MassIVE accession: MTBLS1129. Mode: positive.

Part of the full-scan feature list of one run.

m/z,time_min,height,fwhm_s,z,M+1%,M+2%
271.245,7.85,5.1e3,3,-,-,-
419.218,7.85,4.7e3,5,-,-,-
865.526,7.85,4.6e3,4,1,55,-
626.394,7.85,8.3e3,13,1,24,-
461.263,7.85,6.6e3,6,1,25,-
236.070,7.85,4.9e3,3,-,-,-
345.209,7.86,6.1e3,3,-,-,-
359.244,7.86,4.9e3,2,-,-,-
371.102,7.87,1.7e4,3,1,31,21
355.069,7.87,1.4e4,3,1,34,-
361.231,7.87,1.2e4,3,-,-,-
833.580,7.87,9.1e3,5,-,-,-
559.130,7.87,2.2e4,3,1,44,36
261.130,7.87,7.2e3,10,-,-,-
794.595,7.88,7.6e3,4,-,-,-
197.173,7.88,2.4e4,84,-,-,-
141.984,7.89,3.6e4,24,-,-,-
762.600,7.89,1.1e4,3,-,-,-
165.991,7.89,1.1e4,25,-,-,-
427.304,7.89,8.0e3,62,-,-,-
115.965,7.89,5.0e3,21,-,-,-
732.549,7.89,5.6e3,13,-,-,-
91.505,7.90,1.6e4,22,-,-,-
762.586,7.90,1.2e4,13,-,-,-
730.538,7.91,8.0e3,17,-,-,-
236.073,7.91,5.4e3,2,-,-,-
111.021,7.91,5.3e3,25,-,-,-
488.357,7.92,3.2e4,73,-,-,-
99.513,7.92,1.3e4,21,-,-,-
437.191,7.92,5.4e3,3,-,-,-
425.324,7.93,8.5e3,3,1,28,-
100.511,7.93,5.5e3,22,-,-,-
565.364,7.93,5.2e3,2,-,-,-
167.989,7.93,4.8e3,23,-,-,-
143.959,7.93,9.6e3,23,-,-,-
354.283,7.93,7.6e3,11,-,-,-
236.070,7.93,5.9e3,4,-,-,-
166.101,7.93,5.2e3,4,-,-,-
653.317,7.94,1.8e4,3,1,27,-
184.986,7.94,1.6e4,22,-,-,-
328.320,7.94,8.6e3,3,-,-,-
98.962,7.94,1.8e4,22,-,-,-
140.997,7.94,1.4e4,26,-,-,-
186.981,7.94,6.4e3,22,-,-,-
142.989,7.94,6.0e3,24,-,-,-
100.957,7.95,7.1e3,23,-,-,-
620.435,7.96,3.7e4,76,1,32,-
194.154,7.96,1.8e4,113,-,-,-
428.334,7.96,7.2e3,10,1,27,-
472.361,7.96,6.2e3,12,-,-,-
667.559,7.96,6.1e3,4,1,52,-
494.588,7.97,1.6e4,3,-,-,-
166.106,7.97,6.4e3,13,-,-,-
322.348,7.97,6.0e3,3,1,25,-
538.329,7.98,2.8e4,5,1,23,-
444.331,7.98,1.8e4,90,-,-,-
473.297,7.98,6.0e3,5,1,34,-
833.581,7.99,9.8e3,4,-,-,-
762.598,7.99,1.1e4,3,-,-,-
753.523,8.00,5.0e3,4,-,-,-
125.986,8.01,3.1e4,1,-,-,-
284.297,8.01,2.6e4,2,-,-,-
332.332,8.01,1.7e4,1,-,-,-
241.884,8.01,9.8e3,3,-,-,-
310.312,8.01,8.6e3,3,-,-,-
393.210,8.01,7.6e3,2,-,-,-
371.229,8.01,6.3e3,4,-,-,-
387.197,8.01,1.0e4,3,-,-,-
445.230,8.01,6.6e3,3,1,29,-
315.268,8.01,6.2e3,3,-,-,-
371.224,8.01,5.4e3,3,-,-,-
542.357,8.02,1.7e4,4,1,24,-
496.372,8.02,1.4e4,4,-,-,-
518.357,8.02,8.5e3,3,-,-,-
665.463,8.02,7.5e3,84,-,-,-
744.589,8.02,9.3e3,23,-,-,-
675.542,8.03,3.9e4,17,1,38,-
812.606,8.03,5.9e3,18,-,-,-
709.493,8.03,4.5e3,43,-,-,-
540.534,8.03,2.7e4,3,1,31,-
664.461,8.03,2.4e4,87,-,-,-
762.602,8.03,1.2e4,19,-,-,-
422.300,8.03,5.0e3,7,-,-,-
229.142,8.04,8.5e3,23,-,-,-
489.360,8.04,8.5e3,40,-,-,-
428.329,8.04,5.4e3,3,1,31,-
641.133,8.07,4.7e3,3,1,52,-
564.437,8.08,5.0e3,5,1,31,-
395.220,8.08,4.0e4,3,1,20,37
393.218,8.08,7.4e3,3,1,27,-
865.517,8.08,6.7e3,23,1,51,-
893.552,8.08,5.9e3,27,-,-,-
560.404,8.09,1.5e4,8,1,36,-
889.523,8.09,8.9e3,26,1,47,-
586.421,8.09,8.8e3,6,-,-,-
699.531,8.09,6.6e3,3,-,-,-
867.537,8.09,1.2e4,22,1,36,-
372.292,8.09,8.2e3,7,1,25,-
812.595,8.10,7.1e3,3,-,-,-
796.513,8.10,1.0e4,15,-,-,-
670.421,8.10,5.2e3,13,-,-,-
519.306,8.13,8.7e3,3,-,-,-
792.579,8.13,3.7e4,4,-,-,-
339.181,8.13,1.7e4,6,1,18,33
824.549,8.13,7.1e3,8,-,-,-
337.103,8.13,6.1e3,25,-,-,-
349.182,8.13,5.1e3,45,-,-,-
381.210,8.13,5.0e3,5,-,-,-
802.535,8.14,2.6e4,4,-,-,-
816.582,8.14,2.6e4,4,1,37,50
854.563,8.14,2.6e4,4,1,35,-
413.266,8.14,2.3e4,13,1,26,-
856.577,8.14,2.0e4,4,1,34,-
666.480,8.14,1.5e4,6,1,44,-
835.655,8.14,1.4e4,7,1,49,18
701.557,8.14,1.3e4,14,1,43,-
473.264,8.14,1.3e4,6,1,21,-
740.552,8.14,1.1e4,4,-,-,-
741.532,8.14,1.1e4,7,-,-,-
788.558,8.14,1.1e4,2,-,-,-
774.538,8.14,8.0e3,10,-,-,-
359.240,8.14,7.9e3,45,-,-,-
803.520,8.14,7.7e3,4,-,-,-
771.496,8.14,6.5e3,7,1,72,48
778.820,8.14,6.5e3,3,-,-,-
339.287,8.14,6.1e3,17,1,28,-
730.525,8.14,5.9e3,5,-,-,-
599.502,8.14,5.7e3,15,-,-,-
729.581,8.14,5.6e3,7,-,-,-
518.323,8.14,5.5e3,5,-,-,-
568.370,8.14,5.1e3,4,1,41,-
405.261,8.14,3.7e4,62,-,-,-
581.366,8.14,3.6e4,16,1,28,-
780.831,8.14,3.4e4,3,1,6,-
850.551,8.14,3.2e4,7,1,32,28
872.535,8.14,2.6e4,8,1,40,-
625.392,8.14,2.5e4,13,1,35,-
725.830,8.14,2.5e4,3,1,7,-
808.868,8.14,2.3e4,3,1,6,-
481.267,8.14,2.2e4,6,1,22,-
681.575,8.14,2.1e4,3,1,41,-
421.270,8.14,2.0e4,11,-,-,-
764.547,8.14,1.6e4,4,1,33,-
876.567,8.14,1.5e4,7,1,42,21
745.476,8.14,1.5e4,4,1,49,42
798.539,8.14,1.4e4,10,-,-,-
793.559,8.14,1.3e4,4,-,-,-
783.069,8.14,1.3e4,3,-,-,-
546.356,8.14,1.2e4,3,1,24,-
846.527,8.14,1.0e4,8,1,30,-
814.567,8.14,1.0e4,4,1,28,-
551.232,8.14,9.7e3,4,-,-,-
437.193,8.14,8.8e3,8,1,28,-
283.261,8.14,7.0e3,6,-,-,-
313.272,8.14,6.9e3,13,1,20,-
898.550,8.14,6.0e3,7,1,32,-
719.461,8.14,5.1e3,6,1,43,-
433.271,8.14,4.7e3,6,-,-,-
380.208,8.15,2.1e4,6,-,-,-
848.537,8.15,2.0e4,8,1,33,-
820.522,8.15,1.9e4,8,1,38,42
495.245,8.15,1.8e4,3,1,23,13
790.559,8.15,1.7e4,4,1,33,-
818.599,8.15,1.3e4,7,1,31,-
301.074,8.15,1.1e4,13,1,19,-
721.472,8.15,1.0e4,7,-,-,-
247.241,8.15,9.0e3,4,1,22,-
378.209,8.15,8.7e3,5,1,26,-
639.494,8.15,8.5e3,8,1,39,-
327.224,8.15,7.7e3,5,1,24,-
382.206,8.15,7.5e3,5,-,-,-
749.514,8.15,6.1e3,6,-,-,-
797.512,8.15,5.5e3,19,-,-,-
722.486,8.15,4.9e3,6,-,-,-
805.064,8.15,4.8e3,3,-,-,-
739.562,8.15,4.7e3,3,-,-,-
361.234,8.15,1.9e4,47,1,25,-
651.564,8.15,1.5e4,3,1,41,9
236.070,8.17,6.2e3,6,-,-,-
719.626,8.18,8.0e3,4,1,48,-
310.309,8.21,2.9e4,12,1,20,-
350.279,8.22,1.1e4,3,-,-,-
383.203,8.22,1.4e4,23,1,21,-
284.295,8.23,3.4e4,4,1,20,-
494.566,8.23,9.3e3,3,1,36,-
199.036,8.23,7.4e3,3,-,-,-
357.137,8.24,8.2e3,74,-,-,-
788.618,8.25,8.7e3,18,-,-,-
548.375,8.25,5.3e3,5,1,43,-
341.302,8.26,6.5e3,3,1,27,-
425.213,8.27,1.2e4,50,-,-,-
744.573,8.29,6.9e3,8,-,-,-
610.578,8.29,4.6e3,4,-,-,-
336.325,8.29,5.6e3,4,-,-,-
516.383,8.29,4.9e3,22,-,-,-
568.427,8.30,2.3e4,4,1,41,8
354.283,8.32,8.0e3,23,-,-,-
428.333,8.32,5.6e3,26,-,-,-
118.121,8.33,9.1e3,2,-,-,-
472.359,8.33,6.1e3,25,-,-,-
